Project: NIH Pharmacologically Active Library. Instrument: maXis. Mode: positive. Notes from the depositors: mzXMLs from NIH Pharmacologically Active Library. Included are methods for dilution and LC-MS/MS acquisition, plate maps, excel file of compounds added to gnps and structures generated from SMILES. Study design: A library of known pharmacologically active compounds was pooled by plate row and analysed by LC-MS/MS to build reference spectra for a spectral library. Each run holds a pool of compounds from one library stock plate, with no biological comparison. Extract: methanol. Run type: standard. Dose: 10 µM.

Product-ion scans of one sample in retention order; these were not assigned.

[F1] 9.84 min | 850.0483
232.9239|19.9;
245.9387|25.0;
256.9606|19.1;
319.9249|19.5;
350.9806|21.6;
431.9359|24.6;
451.9468|21.2;
485.0128|18.6;
499.7810|18.6;
523.9827|18.6;
563.9691|28.8;
645.9897|18.2;
675.9786|41.1;
807.9985|100.0;
808.9875|52.1;
808.9980|29.2;
809.5520|19.5;
810.0090|21.2

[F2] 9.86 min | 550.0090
74.0961|42.6;
113.9653|35.4;
115.9571|100.0;
133.9667|56.7;
168.9428|38.3;
275.9237|33.3;
329.0012|33.3;
340.8935|51.8;
350.9712|40.4;
360.1564|32.6;
368.4517|34.0;
369.9979|36.9;
378.0850|33.3;
414.7822|36.2;
427.3896|37.6;
442.4643|42.6;
484.9866|34.7;
545.9767|33.3

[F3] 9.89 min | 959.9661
354.8766|49.6;
424.4732|40.6;
424.6865|36.9;
442.4769|45.9;
447.9951|36.0;
448.8591|36.9;
489.4808|43.2;
592.7063|38.7;
594.5490|36.9;
617.9576|36.0;
677.9822|39.6;
678.9465|35.1;
728.6503|53.2;
752.9014|46.9;
763.7312|40.6;
882.0726|54.1;
921.9969|100.0;
957.9946|90.1

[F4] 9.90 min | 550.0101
95.0100|20.1;
105.0341|22.4;
115.9635|100.0;
117.9533|19.6;
131.9758|25.7;
133.9668|20.6;
168.9842|25.2;
175.9903|27.6;
226.9124|20.6;
320.9216|23.8;
328.9037|20.6;
341.9342|20.1;
363.8105|23.4;
374.8027|22.0;
378.8904|29.9;
387.0109|21.0;
393.9326|21.5;
411.9295|28.0

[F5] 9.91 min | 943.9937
107.9651|30.1;
206.9949|25.1;
221.0979|32.5;
334.8791|36.8;
371.4503|28.8;
463.0105|29.4;
473.5580|22.1;
483.8609|26.4;
489.4589|29.4;
509.5009|23.9;
563.2343|21.5;
566.7066|27.6;
681.9578|22.7;
901.9942|24.5;
909.8454|23.9;
922.0475|25.8;
941.4775|26.4;
944.0023|100.0

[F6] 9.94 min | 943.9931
200.9294|60.3;
246.0248|53.4;
291.9394|74.0;
292.2523|49.3;
329.2505|58.9;
424.4693|71.2;
442.4813|50.7;
450.4082|60.3;
451.5050|100.0;
453.9463|65.8;
476.3211|56.2;
507.4590|78.1;
546.9214|50.7;
548.8921|46.6;
565.9774|48.0;
629.8441|53.4;
642.9837|52.0;
882.0257|53.4

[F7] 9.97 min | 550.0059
95.0111|19.6;
115.9634|100.0;
116.8772|19.6;
117.9600|18.3;
138.1840|16.7;
141.0082|25.0;
166.9430|16.7;
176.9675|17.1;
256.9001|18.3;
315.8080|19.6;
316.1371|23.3;
384.9543|16.7;
390.8223|23.8;
405.0391|16.7;
424.2233|27.1;
424.4603|19.2;
432.7472|20.8;
441.1468|17.5

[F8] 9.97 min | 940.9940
338.2018|45.8;
396.1560|57.6;
429.7630|40.7;
466.4818|74.6;
480.4784|64.4;
506.6747|59.3;
529.3040|59.3;
545.5771|55.9;
594.4570|100.0;
666.0026|47.5;
697.1035|52.5;
719.0123|52.5;
725.4415|52.5;
736.2294|55.9;
850.8541|79.6;
856.5880|44.1;
901.9554|64.4;
926.1332|57.6

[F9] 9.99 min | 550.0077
113.9628|51.7;
115.9622|100.0;
134.9673|38.5;
149.9492|57.1;
166.9440|54.9;
184.9617|59.3;
221.9600|40.6;
254.9864|46.1;
318.7718|51.7;
403.3505|45.0;
407.3977|59.3;
411.9457|42.8;
422.8837|43.9;
453.8784|57.1;
453.9335|47.2;
454.2134|41.7;
455.9244|46.1;
545.9396|40.6

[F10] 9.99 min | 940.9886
132.9861|76.7;
340.9965|100.0;
356.6824|61.7;
441.2679|45.0;
480.4695|85.0;
527.9174|46.7;
593.7292|65.0;
726.4119|95.0;
729.4620|55.0;
773.5588|75.0;
787.9791|53.3;
803.0005|50.0;
843.4506|75.0;
849.2523|60.0;
882.9893|50.0;
901.9734|63.3;
922.0567|56.7;
929.0183|56.7
